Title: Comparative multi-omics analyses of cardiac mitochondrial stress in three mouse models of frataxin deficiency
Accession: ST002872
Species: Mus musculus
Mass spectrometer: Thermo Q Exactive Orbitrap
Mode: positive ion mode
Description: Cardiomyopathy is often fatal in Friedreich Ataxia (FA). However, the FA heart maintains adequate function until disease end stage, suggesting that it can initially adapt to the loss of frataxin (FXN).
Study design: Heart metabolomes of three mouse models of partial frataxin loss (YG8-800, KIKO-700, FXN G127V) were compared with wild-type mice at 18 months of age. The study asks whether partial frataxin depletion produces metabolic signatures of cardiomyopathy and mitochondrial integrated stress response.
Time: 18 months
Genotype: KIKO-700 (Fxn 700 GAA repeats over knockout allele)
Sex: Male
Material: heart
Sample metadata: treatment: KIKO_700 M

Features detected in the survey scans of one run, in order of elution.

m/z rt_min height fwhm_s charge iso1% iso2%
697.102 12.53 3.2e5 9 1 25 -
490.074 12.53 1.6e5 10 - - -
521.069 12.53 6.3e4 11 - - -
233.067 12.53 4.9e4 13 - - -
706.067 12.53 4.6e4 8 - - -
605.137 12.53 4.1e4 10 - - -
248.088 12.53 3.6e4 17 - - -
212.087 12.53 2.9e4 27 - - -
387.010 12.53 2.7e4 11 - - -
191.111 12.53 2.7e4 105 - - -
696.119 12.53 2.5e4 6 - - -
144.066 12.55 2.3e5 10 - - -
126.055 12.55 2.1e5 406 - - -
487.117 12.55 2.0e5 11 1 16 -
239.139 12.55 1.7e5 28 - - -
168.066 12.55 1.4e5 13 - - -
579.075 12.55 5.8e4 9 - - -
306.093 12.55 5.0e4 19 - - -
178.073 12.55 4.5e4 11 - - -
233.042 12.55 4.1e4 13 - - -
553.166 12.55 3.6e4 6 - - -
601.057 12.55 2.9e4 6 - - -
272.088 12.55 2.9e4 24 - - -
179.049 12.55 2.5e4 19 - - -
119.035 12.55 2.5e4 6 - - -
447.032 12.57 1.7e5 10 - - -
425.045 12.57 9.2e4 15 - - -
346.041 12.57 6.5e4 23 - - -
226.038 12.57 5.1e4 11 - - -
246.043 12.57 4.9e4 11 - - -
242.079 12.57 3.9e4 6 - - -
190.048 12.57 3.5e4 23 - - -
344.086 12.57 3.5e4 9 - - -
202.108 12.59 1.8e5 13 - - -
666.931 12.59 1.2e5 9 - - -
142.086 12.59 1.0e5 22 - - -
97.028 12.59 8.3e4 14 - - -
221.077 12.59 6.9e4 11 - - -
157.097 12.59 3.9e4 355 - - -
218.077 12.59 3.5e4 10 - - -
459.903 12.59 3.4e4 13 - - -
401.061 12.59 3.3e4 11 - - -
88.039 12.59 3.1e4 14 - - -
322.066 12.59 3.0e4 9 - - -
144.982 12.61 3.1e5 39 - - -
191.066 12.61 2.9e5 13 - - -
231.027 12.61 1.8e5 13 - - -
146.980 12.61 1.3e5 39 - - -
392.915 12.61 5.6e4 14 - - -
292.049 12.61 4.9e4 10 - - -
409.942 12.61 4.0e4 14 - - -
247.048 12.61 3.8e4 19 - - -
688.913 12.61 3.6e4 9 - - -
586.965 12.61 3.4e4 8 - - -
188.092 12.61 3.2e4 320 - - -
210.097 12.61 2.9e4 11 - - -
613.160 12.61 2.5e4 14 - - -
140.011 12.63 2.9e5 15 - - -
253.009 12.63 1.6e5 16 - - -
248.053 12.63 1.2e5 14 - - -
213.016 12.63 1.1e5 14 - - -
123.044 12.63 4.2e4 11 - - -
230.043 12.63 3.9e4 11 - - -
155.045 12.63 3.5e4 305 - - -
254.043 12.63 3.1e4 9 - - -
433.887 12.65 3.0e5 14 - - -
336.894 12.65 2.4e5 19 - - -
98.984 12.65 1.9e5 14 - - -
196.961 12.65 1.4e5 15 - - -
373.912 12.65 1.3e5 45 - - -
227.100 12.65 9.5e4 15 - - -
400.901 12.65 7.2e4 14 - - -
192.033 12.65 4.9e4 15 - - -
294.938 12.65 4.6e4 16 - - -
271.105 12.65 2.9e4 13 - - -
213.988 12.65 2.7e4 10 - - -
464.082 12.65 2.5e4 9 - - -
116.011 12.67 1.4e5 15 - - -
430.862 12.67 1.4e5 40 - - -
357.934 12.67 1.0e5 44 - - -
353.921 12.67 9.0e4 17 - - -
507.919 12.67 4.4e4 14 - - -
311.964 12.67 3.9e4 13 - - -
573.821 12.70 3.2e4 10 - - -
658.741 12.70 2.5e4 8 - - -
414.897 12.72 4.7e4 23 - - -
200.092 12.72 2.8e4 258 - - -
414.884 12.74 1.7e5 36 1 15 -
263.053 12.74 9.7e4 14 - - -
260.053 12.74 4.6e4 15 - - -
120.966 12.74 4.4e4 22 - - -
276.108 12.74 2.7e4 14 - - -
531.865 12.74 2.7e4 14 - - -
482.806 12.74 2.5e4 23 - - -
460.824 12.76 1.3e5 21 - - -
218.943 12.76 5.6e4 22 - - -
528.839 12.76 5.3e4 30 - - -
285.035 12.76 4.3e4 13 - - -
206.066 12.76 4.3e4 14 - - -
161.993 12.76 3.6e4 24 - - -
578.776 12.76 2.9e4 14 - - -
243.027 12.78 1.8e5 23 - - -
195.003 12.78 8.0e4 35 - - -
122.078 12.78 3.0e4 28 - - -
109.029 12.80 4.4e4 14 - - -
416.873 12.82 1.8e5 30 - - -
358.876 12.82 8.8e4 35 - - -
278.064 12.82 6.7e4 26 - - -
283.019 12.85 2.3e5 18 - - -
262.140 12.85 1.3e5 14 - - -
338.902 12.85 6.9e4 30 - - -
313.112 12.85 3.0e4 10 - - -
550.822 12.85 2.7e4 26 - - -
261.037 12.87 1.6e5 17 - - -
166.050 12.89 8.0e4 73 - - -
290.146 12.89 3.7e4 14 - - -
631.150 12.91 9.3e4 13 1 23 -
653.132 12.91 2.6e4 9 - - -
240.925 12.93 1.7e5 35 - - -
273.037 12.93 8.0e4 15 - - -
313.030 12.93 6.9e4 15 - - -
438.855 12.93 6.5e4 31 - - -
436.880 12.93 3.4e4 30 - - -
269.116 12.93 3.0e4 11 - - -
219.005 12.96 5.6e4 16 - - -
237.016 12.96 2.7e4 12 - - -
221.150 12.98 5.3e4 18 - - -
559.159 13.00 2.6e4 16 - - -
380.858 13.02 6.5e4 28 - - -
216.985 13.02 2.6e4 31 - - -
452.844 13.04 6.0e4 34 - - -
330.073 13.07 7.6e4 33 - - -
427.096 13.07 7.4e4 13 - - -
130.098 13.07 6.3e4 74 - - -
458.847 13.07 3.3e4 28 - - -
130.123 13.07 2.6e4 307 - - -
114.062 13.09 3.5e4 41 - - -
151.626 13.09 3.3e4 14 - - -
114.063 13.09 3.3e4 16 - - -
161.092 13.09 2.6e4 289 - - -
183.975 13.11 1.4e5 69 - - -
460.837 13.11 6.6e4 24 - - -
688.138 13.13 8.7e4 14 1 25 -
316.961 13.13 8.3e4 76 - - -
360.884 13.13 6.1e4 28 - - -
436.866 13.13 5.6e4 34 - - -
379.916 13.13 5.1e4 30 - - -
382.866 13.13 4.7e4 25 - - -
395.894 13.13 4.5e4 57 - - -
360.140 13.13 3.4e4 17 - - -
148.004 13.13 3.4e4 34 - - -
243.074 13.13 3.2e4 39 - - -
458.862 13.13 3.1e4 25 - - -
474.825 13.13 2.6e4 28 - - -
262.907 13.15 2.4e5 30 - - -
300.984 13.15 5.8e4 77 - - -
275.935 13.15 3.4e4 77 - - -
266.160 13.15 3.1e4 38 - - -
301.153 13.17 2.3e5 20 1 10 -
158.922 13.17 3.6e4 42 - - -
160.076 13.20 8.6e4 109 - - -
188.116 13.20 2.5e4 10 - - -
311.979 13.22 4.5e4 13 - - -
296.002 13.22 4.0e4 16 - - -
178.993 13.24 7.8e4 16 - - -
617.101 13.24 7.8e4 22 - - -
255.029 13.24 2.9e4 13 - - -
375.224 13.28 3.4e4 14 - - -
284.197 13.30 3.6e4 53 - - -
408.029 13.30 3.5e4 16 - - -
462.043 13.30 2.9e4 9 - - -
122.078 13.30 2.9e4 38 - - -
152.057 13.33 3.4e5 17 1 5 -
506.007 13.33 9.5e4 17 - - -
190.098 13.33 7.7e4 70 - - -
727.124 13.33 6.1e4 12 - - -
177.102 13.33 5.0e4 105 - - -
749.106 13.33 2.9e4 10 - - -
567.063 13.35 3.1e4 9 - - -
405.010 13.39 3.3e5 14 1 10 -
422.036 13.39 2.7e5 17 1 10 -
589.045 13.39 1.8e5 17 1 20 -
225.016 13.39 1.0e5 14 - - -
127.039 13.39 7.7e4 16 - - -
611.027 13.39 5.2e4 17 - - -
426.992 13.39 2.8e4 17 - - -
243.027 13.41 1.1e5 13 - - -
538.084 13.41 7.4e4 14 - - -
624.095 13.41 3.7e4 12 - - -
665.040 13.41 3.1e4 16 - - -
207.006 13.41 2.9e4 13 - - -
646.078 13.41 2.6e4 9 - - -
359.085 13.44 1.0e5 17 - - -
214.647 13.44 3.2e4 20 - - -
103.087 13.46 1.4e5 290 - - -
98.984 13.46 2.9e4 17 - - -
255.098 13.48 3.1e5 49 - - -
283.019 13.50 3.4e5 18 1 7 -
369.250 13.50 2.4e5 30 1 19 -
402.978 13.50 7.0e4 18 - - -
305.001 13.52 8.6e4 16 - - -
263.028 13.52 5.6e4 116 - - -
424.960 13.52 2.8e4 13 - - -
123.060 13.52 2.6e4 19 - - -
744.083 13.55 1.7e5 16 1 30 -
554.123 13.55 4.3e4 15 - - -
203.007 13.55 3.4e4 74 - - -
218.984 13.57 8.5e4 122 - - -
277.103 13.57 4.3e4 13 - - -
229.155 13.59 3.4e5 8 - - -
160.133 13.59 2.4e5 8 - - -
104.107 13.59 2.1e5 11 - - -
133.074 13.59 6.3e4 11 - - -
146.118 13.59 4.9e4 273 - - -
148.004 13.59 4.5e4 21 - - -
256.101 13.59 4.4e4 49 - - -
169.986 13.59 3.2e4 18 - - -
101.107 13.59 3.0e4 67 - - -
766.066 13.59 2.6e4 13 - - -
183.077 13.59 2.5e4 307 - - -
416.374 13.61 6.8e4 128 1 31 -
279.005 13.61 4.2e4 121 - - -
566.079 13.61 3.6e4 13 - - -
140.046 13.61 3.1e4 308 - - -
320.109 13.61 2.6e4 8 - - -
340.081 13.63 1.7e5 22 1 11 -
260.011 13.63 7.3e4 119 - - -
297.917 13.63 6.3e4 22 - - -
362.063 13.63 5.0e4 15 - - -
173.071 13.63 3.8e4 89 - - -
228.171 13.63 3.2e4 29 - - -
458.847 13.63 3.0e4 19 - - -
188.128 13.63 2.9e4 323 - - -
312.080 13.63 2.5e4 16 - - -
288.048 13.66 8.0e4 28 - - -
127.050 13.66 7.2e4 412 - - -
207.124 13.66 3.1e4 178 - - -
290.098 13.68 1.1e5 20 - - -
185.129 13.68 1.0e5 20 - - -
252.993 13.68 6.8e4 13 - - -
399.347 13.68 2.6e4 45 - - -
263.087 13.72 8.1e4 13 - - -
209.129 13.74 4.0e4 26 - - -
114.063 13.77 3.6e4 21 - - -
291.702 13.79 7.6e4 42 - - -
189.168 13.79 4.6e4 16 - - -
122.078 13.79 3.3e4 43 - - -
70.570 13.79 2.5e4 9 - - -
307.083 13.81 2.2e5 12 2 22 -
254.033 13.81 3.0e4 13 - - -
298.187 13.83 2.1e5 14 1 14 -
508.004 13.83 1.5e5 49 - - -
657.124 13.83 1.5e5 18 1 27 -
147.113 13.83 7.4e4 21 - - -
749.083 13.83 6.2e4 14 - - -
637.116 13.83 5.5e4 14 - - -
158.165 13.83 3.4e4 25 - - -
733.105 13.83 3.1e4 10 - - -
175.119 13.83 3.0e4 21 - - -
148.080 13.83 2.9e4 35 - - -
284.043 13.83 2.6e4 14 - - -
205.155 13.85 1.0e5 16 - - -
144.138 13.85 5.6e4 30 - - -
190.157 13.85 4.9e4 17 - - -
735.094 13.85 4.2e4 14 - - -
404.175 13.85 3.3e4 13 - - -
679.106 13.85 2.5e4 18 - - -
613.200 13.87 3.5e4 14 - - -
175.144 13.90 1.4e5 15 - - -
249.072 13.90 7.4e4 13 - - -
651.107 13.90 5.8e4 14 - - -
189.169 13.90 4.8e4 8 - - -
157.170 13.90 4.1e4 57 - - -
192.050 13.90 2.5e4 11 - - -
270.148 13.92 3.1e4 32 - - -
755.099 13.92 2.5e4 17 - - -
556.138 14.01 3.9e4 13 - - -
529.987 14.01 2.8e4 67 - - -
395.894 14.01 2.7e4 26 - - -
300.892 14.01 2.5e4 24 - - -
604.105 14.03 5.7e4 13 - - -
243.983 14.05 3.0e4 38 - - -
238.038 14.07 3.0e4 12 - - -
100.112 14.10 6.7e4 375 - - -
333.169 14.10 4.9e4 70 - - -
305.098 14.10 3.8e4 15 - - -
74.119 14.10 3.1e4 8 - - -
327.080 14.10 2.7e4 13 - - -
288.228 14.12 3.3e4 24 - - -
193.132 14.12 2.5e4 17 - - -
711.048 14.14 7.1e4 17 1 33 -
590.090 14.14 5.0e4 16 - - -
689.066 14.19 2.7e5 17 1 20 -
444.032 14.19 3.3e4 16 - - -
208.075 14.23 4.6e4 254 - - -
259.961 14.25 5.3e4 37 - - -
195.032 14.25 3.4e4 107 - - -
133.076 14.25 3.3e4 245 - - -
325.154 14.25 2.6e4 76 - - -
263.087 14.28 5.1e4 13 - - -
213.121 14.30 8.3e4 19 - - -
143.118 14.30 6.1e4 256 - - -
172.097 14.30 4.8e4 298 - - -
313.064 14.32 2.8e5 13 1 11 -
134.045 14.32 1.2e5 19 - - -
397.103 14.32 9.1e4 18 - - -
433.024 14.32 4.2e4 11 - - -
335.046 14.32 4.1e4 12 - - -
164.930 14.34 1.4e5 35 - - -
128.954 14.34 7.5e4 34 - - -
419.085 14.34 2.7e4 11 - - -
249.072 14.39 1.3e5 15 - - -
271.054 14.41 3.0e4 16 - - -
262.898 14.46 5.2e4 26 - - -
336.140 14.46 3.2e4 16 - - -
746.099 14.50 1.7e5 19 1 27 -
368.041 14.50 6.6e4 16 - - -
768.081 14.52 4.5e4 16 - - -
316.952 14.52 3.9e4 22 - - -
262.888 14.55 1.3e5 16 - - -
137.983 14.55 7.2e4 15 - - -
294.228 14.55 3.1e4 322 - - -
183.965 14.57 2.3e5 19 - - -
158.621 14.57 7.3e4 16 - - -
257.933 14.57 5.5e4 15 - - -
252.977 14.57 3.1e4 12 - - -
142.939 14.59 2.5e5 20 - - -
218.103 14.59 7.1e4 359 - - -
244.024 14.59 4.1e4 19 - - -
133.028 14.59 3.5e4 11 - - -
300.974 14.59 2.8e4 16 - - -
479.961 14.61 7.0e4 16 - - -
356.076 14.61 3.6e4 24 - - -
355.057 14.63 1.8e5 16 - - -
204.033 14.63 1.2e5 13 - - -
260.001 14.63 8.3e4 19 - - -
320.020 14.63 7.3e4 13 - - -
381.995 14.63 6.0e4 23 - - -
606.085 14.63 5.5e4 15 - - -
164.921 14.66 9.6e4 23 - - -
444.032 14.66 4.6e4 22 - - -
133.097 14.72 2.3e5 23 - - -
189.135 14.77 1.7e5 22 - - -
103.131 14.79 2.9e4 311 - - -
290.207 14.84 5.9e4 22 - - -
240.925 14.84 4.9e4 54 - - -
356.058 14.84 3.4e4 16 - - -
203.151 14.84 2.7e4 26 - - -
262.907 14.86 1.1e5 56 - - -
259.961 14.86 6.3e4 61 - - -
297.917 14.86 4.3e4 56 - - -
243.983 14.86 3.3e4 60 - - -
123.594 15.02 3.4e4 16 - - -
356.957 15.02 3.0e4 22 - - -
297.007 15.04 2.9e4 19 - - -
236.998 15.09 1.8e5 22 - - -
316.052 15.09 5.6e4 20 - - -
260.172 15.09 3.8e4 23 - - -
145.109 15.09 3.0e4 63 - - -
258.980 15.09 2.8e4 19 - - -
268.163 15.11 9.8e4 24 - - -
328.058 15.11 6.7e4 18 - - -
247.179 15.11 4.3e4 20 - - -
306.076 15.16 2.0e5 15 1 12 -
246.168 15.16 2.6e4 22 - - -
424.102 15.29 5.9e4 15 - - -
486.064 15.34 2.1e5 16 1 17 -
114.063 15.34 3.4e4 20 - - -
584.043 15.34 2.7e4 15 - - -
508.046 15.36 6.2e4 16 - - -
487.214 15.38 3.8e4 14 - - -
159.611 15.43 5.6e4 26 - - -
325.161 15.50 8.3e4 23 - - -
347.142 15.50 2.9e4 21 - - -
340.020 15.52 2.5e4 15 - - -
174.124 15.63 3.2e4 29 - - -
147.106 15.68 4.4e4 22 - - -
387.031 15.70 4.0e4 26 - - -
180.102 15.70 2.8e4 299 - - -
189.135 15.72 2.5e5 20 1 7 -
158.165 15.72 4.8e4 121 - - -
327.080 15.77 7.4e4 27 - - -
147.108 15.77 6.2e4 19 - - -
311.036 15.77 5.5e4 27 - - -
324.063 15.77 4.0e4 24 - - -
286.108 15.77 3.9e4 22 - - -
329.069 15.77 3.8e4 26 - - -
147.121 15.77 3.1e4 16 - - -
359.164 15.77 2.7e4 18 - - -
169.095 15.79 3.1e5 23 - - -
84.081 15.79 1.3e5 41 - - -
289.054 15.79 1.0e5 24 - - -
245.081 15.79 3.6e4 26 - - -
267.072 15.79 3.5e4 24 - - -
99.092 15.79 3.2e4 29 - - -
365.036 15.79 2.6e4 27 - - -
129.102 15.81 1.8e5 43 - - -
128.071 15.81 1.7e5 340 - - -
251.085 15.81 4.2e4 27 - - -
191.077 15.84 3.4e5 23 1 7 -
